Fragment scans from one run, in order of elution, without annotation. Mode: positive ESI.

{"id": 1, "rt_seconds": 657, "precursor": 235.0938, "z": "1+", "moz": [101.060,133.990,137.017,155.068,155.118,156.077,157.846,161.133,177.916,198.068,206.099,217.153,220.149,235.093], "height": [697,379,116,690,61,291,419,87,999,67,223,523,150,497]}

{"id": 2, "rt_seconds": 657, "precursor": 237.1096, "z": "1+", "moz": [93.109,145.048,148.950,163.969,196.933,197.049,197.093,221.071,237.109], "height": [53,376,58,128,138,400,45,507,999]}

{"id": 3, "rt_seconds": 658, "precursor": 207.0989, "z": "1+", "moz": [74.058,82.074,86.955,86.993,108.858,119.014,119.046,125.057,165.111,189.912,191.942], "height": [246,295,779,32,139,999,98,293,466,41,409]}

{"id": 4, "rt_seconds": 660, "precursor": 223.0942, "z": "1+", "moz": [74.928,97.945,99.944,107.085,116.931,116.949,137.964,138.964,141.938,149.020,149.056,151.928,179.016,204.976], "height": [380,173,375,999,382,89,867,847,667,881,74,160,298,523]}

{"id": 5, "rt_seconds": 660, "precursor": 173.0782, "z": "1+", "moz": [65.066,70.065,71.087,90.923,96.960,97.002,97.969,98.086,101.938,101.973,113.963,131.084,157.088,157.122], "height": [77,490,280,41,999,34,522,85,462,34,386,208,298,37]}

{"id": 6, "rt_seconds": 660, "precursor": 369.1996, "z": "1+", "moz": [102.090,123.113,159.064,203.014,209.078,213.086,217.124,219.979,284.873,296.911,305.790,310.869,320.776,369.200], "height": [802,185,450,233,378,999,231,296,559,329,162,188,151,526]}

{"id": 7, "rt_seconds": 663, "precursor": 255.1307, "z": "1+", "moz": [81.069,85.064,89.063,95.033,112.074,123.115,125.995,164.869,168.996,187.094,195.028,208.130,210.077,227.052], "height": [411,340,167,534,999,389,404,175,619,93,107,775,234,257]}

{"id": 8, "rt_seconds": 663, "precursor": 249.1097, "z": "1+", "moz": [70.066,84.993,85.015,139.006,145.016,145.057,149.007,155.999,171.115,171.175,197.128,218.254], "height": [746,503,93,661,567,43,246,353,999,34,98,287]}

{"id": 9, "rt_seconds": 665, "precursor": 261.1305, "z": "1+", "moz": [74.928,84.079,84.097,99.000,123.047,145.046,157.896,178.906,189.125,204.886,212.944,228.068,232.125,261.129], "height": [66,68,19,17,174,163,102,101,26,16,172,46,118,999]}

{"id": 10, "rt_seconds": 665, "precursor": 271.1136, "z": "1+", "moz": [80.021,84.958,90.977,98.973,123.041,161.004,164.934,167.106,186.144,187.895,199.889,202.107,204.852,205.170], "height": [999,588,526,273,264,288,287,269,344,266,796,408,212,177]}

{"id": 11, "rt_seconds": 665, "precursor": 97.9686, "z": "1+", "moz": [78.404,80.973,82.976], "height": [172,905,999]}

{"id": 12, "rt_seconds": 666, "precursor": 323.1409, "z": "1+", "moz": [70.065,71.011,90.976,116.072,124.111,145.015,185.900,197.139,235.878,260.894,277.097,293.135,306.002,323.143], "height": [636,439,390,447,331,364,999,853,452,404,475,496,638,837]}

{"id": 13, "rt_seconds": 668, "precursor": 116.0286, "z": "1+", "moz": [60.986,61.015,68.005,68.032,70.066,72.080,72.983,74.931,74.969,74.978,75.000,104.060], "height": [408,33,352,20,327,584,327,999,52,40,270,240]}

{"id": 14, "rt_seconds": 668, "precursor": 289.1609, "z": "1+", "moz": [83.048,90.977,97.957,139.073,145.047,171.001,175.067,218.184,233.076,248.085,255.131,257.126,273.083,289.157], "height": [265,999,182,527,331,399,468,173,593,147,407,193,226,933]}

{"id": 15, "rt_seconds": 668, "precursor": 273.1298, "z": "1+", "moz": [62.059,75.042,96.087,111.080,113.083,113.908,114.987,143.103,146.093,156.889,164.872,165.090,177.069,197.937], "height": [314,365,201,474,173,999,263,196,224,445,601,460,447,485]}

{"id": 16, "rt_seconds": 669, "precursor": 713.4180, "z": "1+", "moz": [165.188,202.110,451.249,499.298,536.670,593.103,601.034,619.695,620.761,635.839,640.918,642.192,694.966,713.419], "height": [71,302,74,213,92,93,84,161,138,118,174,94,83,999]}

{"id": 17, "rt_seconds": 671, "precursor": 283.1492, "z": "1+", "moz": [68.981,81.070,83.047,93.068,127.034,136.931,149.134,168.869,202.104,204.106,225.107,226.902,240.225,283.150], "height": [617,344,234,569,179,156,344,181,315,115,195,265,265,999]}

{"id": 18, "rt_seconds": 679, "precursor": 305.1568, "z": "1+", "moz": [84.959,95.050,95.077,116.931,159.031,160.140,176.963,189.017,216.833,216.894,239.815,267.098,276.193,305.157], "height": [117,140,16,19,88,55,51,27,109,9,63,130,34,999]}

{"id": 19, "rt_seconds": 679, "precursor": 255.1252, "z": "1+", "moz": [82.956,82.971,83.083,109.062,121.027,125.059,127.072,140.909,151.005,164.871,198.930,208.126,214.199,237.109], "height": [459,135,467,323,695,999,136,309,715,778,270,292,137,520]}

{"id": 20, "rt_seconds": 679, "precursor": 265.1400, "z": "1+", "moz": [116.051,145.027,173.130,176.152,190.949,207.099,207.162,216.938,219.067,236.127,236.158,236.197], "height": [204,32,368,37,207,999,47,497,144,657,95,52]}

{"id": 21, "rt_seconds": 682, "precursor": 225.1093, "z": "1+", "moz": [84.959,85.980,90.974,114.054,133.098,136.110,157.057,164.927,164.958,194.114,194.193,207.060,207.142,207.153], "height": [609,144,421,200,656,780,61,943,125,999,65,506,154,164]}

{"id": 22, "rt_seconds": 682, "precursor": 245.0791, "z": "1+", "moz": [84.958,119.084,133.980,137.059,161.028,162.127,163.149,164.102,172.927,199.975,203.113,205.081,215.809,226.907], "height": [262,687,154,525,999,589,230,175,609,876,141,717,296,301]}

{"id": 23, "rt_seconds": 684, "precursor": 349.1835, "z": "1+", "moz": [90.976,123.112,133.016,137.066,145.043,171.125,213.843,227.138,241.942,292.116,304.099,332.987,347.147,349.182], "height": [131,136,279,307,82,223,250,240,96,86,155,124,151,999]}

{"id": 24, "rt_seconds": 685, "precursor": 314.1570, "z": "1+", "moz": [80.024,81.067,95.082,123.115,140.917,140.971,197.112,200.963,201.097,225.020,264.982,297.871,312.257,314.157], "height": [505,147,386,830,689,41,999,428,361,140,92,359,66,851]}

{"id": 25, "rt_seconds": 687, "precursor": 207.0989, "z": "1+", "moz": [60.053,62.983,81.948,88.075,92.965,92.977,93.006,93.032,96.108,155.899,164.923,178.203,178.898], "height": [390,979,631,419,999,740,106,65,218,26,254,26,821]}

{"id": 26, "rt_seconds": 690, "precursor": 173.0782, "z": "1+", "moz": [86.952,92.899,92.913,96.960,100.930,101.935,145.016,145.051], "height": [999,530,100,604,952,336,967,52]}

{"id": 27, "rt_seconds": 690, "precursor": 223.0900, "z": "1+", "moz": [84.957,97.064,98.944,100.005,114.945,124.989,137.963,140.922,141.933,149.020,149.828,164.079,164.105,184.885], "height": [339,716,864,92,999,282,600,591,215,236,317,303,891,955]}

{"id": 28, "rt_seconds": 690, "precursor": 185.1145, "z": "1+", "moz": [71.049,84.959,96.959,96.983,98.961,99.967,99.996,100.990,101.962,122.967,123.007,123.030,142.986,177.067], "height": [34,999,193,28,241,621,40,325,179,485,31,26,62,51]}

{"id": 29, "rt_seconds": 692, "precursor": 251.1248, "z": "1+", "moz": [123.041,123.088,137.096,137.148,145.029,167.039,167.088,170.901,172.001,193.080,194.085,216.896,251.123], "height": [271,16,310,24,51,189,15,77,39,298,128,115,999]}

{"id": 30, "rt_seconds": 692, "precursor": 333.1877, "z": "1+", "moz": [70.065,70.099,80.946,98.057,140.917,142.945,177.099,192.920,194.009,194.035,204.220,258.167,277.814,333.186], "height": [287,33,230,85,123,166,107,182,199,27,22,155,24,999]}

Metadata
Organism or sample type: Homo sapiens
Acquired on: 6540 Q-TOF LC/MS
Sample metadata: material: MAIT cells (CD161+ TCR Va7.2+), intracellular extract; treatment: IL-12/IL-18 cytokines; time: 16 h
Study: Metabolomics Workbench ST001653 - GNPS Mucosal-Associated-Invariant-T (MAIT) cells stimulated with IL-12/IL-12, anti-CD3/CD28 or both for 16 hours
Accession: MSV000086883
